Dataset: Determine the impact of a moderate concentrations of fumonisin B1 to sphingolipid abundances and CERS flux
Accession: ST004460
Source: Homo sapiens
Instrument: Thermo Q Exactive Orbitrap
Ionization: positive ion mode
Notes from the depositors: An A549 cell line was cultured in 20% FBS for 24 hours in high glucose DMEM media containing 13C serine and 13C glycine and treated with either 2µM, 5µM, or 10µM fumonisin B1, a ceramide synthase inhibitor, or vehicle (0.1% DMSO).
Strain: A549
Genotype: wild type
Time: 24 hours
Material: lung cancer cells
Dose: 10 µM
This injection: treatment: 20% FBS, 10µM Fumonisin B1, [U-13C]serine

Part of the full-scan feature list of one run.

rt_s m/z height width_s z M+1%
818 792.782 1.4e5 13 - -
818 1290.525 1.3e5 4 - -
818 646.474 1.2e5 7 - -
819 865.706 1.3e6 8 - -
819 874.787 7.3e5 18 1 74
819 537.525 6.9e5 5 1 42
819 628.552 5.4e5 7 1 42
819 850.669 4.8e5 7 - -
819 577.518 3.8e5 7 1 47
819 622.614 3.6e5 6 - -
819 1492.352 2.1e5 6 1 106
819 748.543 2.1e5 27 - -
819 372.319 1.2e5 7 - -
819 828.685 5.9e5 12 1 52
819 555.536 5.8e5 6 1 39
819 876.685 5.1e5 8 - -
819 1494.358 3.6e5 4 1 82
819 1061.645 2.5e5 10 - -
819 820.671 2.2e5 8 - -
819 881.680 1.9e5 7 - -
819 644.596 1.8e5 7 - -
819 1291.227 1.5e5 5 - -
819 734.527 1.4e5 7 - -
819 652.588 1.4e5 10 - -
819 1472.375 1.3e5 4 1 134
820 863.699 1.2e6 8 1 62
820 925.671 1.7e5 12 - -
820 866.710 6.2e5 8 1 24
820 607.652 2.4e5 6 1 49
820 1060.641 2.4e5 14 - -
820 1043.614 1.9e5 5 1 82
820 572.562 1.5e5 4 - -
820 747.612 1.4e5 7 - -
820 1232.184 1.2e5 4 - -
821 818.667 1.4e6 8 1 49
821 693.629 9.6e5 6 1 46
821 1310.341 8.9e5 4 1 80
821 877.689 2.9e5 8 - -
821 853.806 1.5e5 25 - -
821 713.727 1.3e5 4 - -
821 676.649 1.0e6 6 - -
821 1331.317 3.1e5 3 - -
821 840.649 2.8e5 7 - -
821 907.700 2.0e5 7 - -
822 834.638 1.5e5 12 1 63
822 688.592 1.4e5 6 - -
822 635.651 1.3e5 4 - -
822 672.619 1.2e6 6 1 39
822 648.630 1.0e6 5 1 65
822 1327.286 3.2e5 5 1 74
822 852.803 2.6e5 26 - -
822 1326.281 1.7e5 4 - -
822 618.646 1.6e5 4 - -
822 614.615 1.4e5 7 - -
822 1305.303 1.2e5 3 - -
823 630.620 1.5e6 5 1 56
823 802.634 9.2e5 8 1 62
823 670.612 5.9e5 6 - -
823 671.616 4.2e5 7 - -
823 1274.195 3.6e5 4 1 86
823 906.697 2.9e5 8 - -
823 661.615 3.2e5 14 1 37
823 847.677 2.6e5 8 1 28
823 824.615 2.4e5 7 1 71
823 846.673 1.9e5 6 - -
823 679.432 1.9e5 5 1 41
824 341.305 1.3e6 5 1 21
824 635.502 3.5e5 5 1 41
825 537.573 7.8e5 5 1 37
825 313.274 7.4e5 6 1 18
825 1216.068 1.4e5 4 1 99
825 597.547 1.4e5 4 - -
825 613.463 1.3e5 5 - -
825 837.775 1.8e5 29 - -
825 740.620 1.4e5 6 - -
826 852.686 1.3e6 8 1 54
826 866.663 1.0e6 12 1 58
827 1516.425 2.9e5 5 - -
827 470.437 1.8e5 6 - -
827 1362.948 3.0e5 7 1 90
827 563.541 2.5e5 7 1 40
827 810.638 1.9e5 19 - -
828 1517.426 4.4e5 5 1 106
828 850.632 2.4e5 9 1 55
828 603.535 2.3e5 15 - -
828 581.552 1.8e5 6 1 52
828 874.669 1.7e5 10 - -
828 1367.902 1.2e5 8 1 114
828 828.650 9.7e5 7 1 52
829 690.605 1.5e5 14 1 53
830 687.630 2.0e5 7 1 49
830 868.666 1.2e5 10 - -
830 826.622 1.6e5 14 - -
831 669.544 1.4e5 5 - -
831 826.716 1.4e5 5 1 77
831 850.703 1.3e5 6 - -
831 822.676 1.0e6 7 1 56
831 836.772 2.9e5 61 - -
831 828.721 1.7e5 5 - -
832 367.321 1.8e5 7 - -
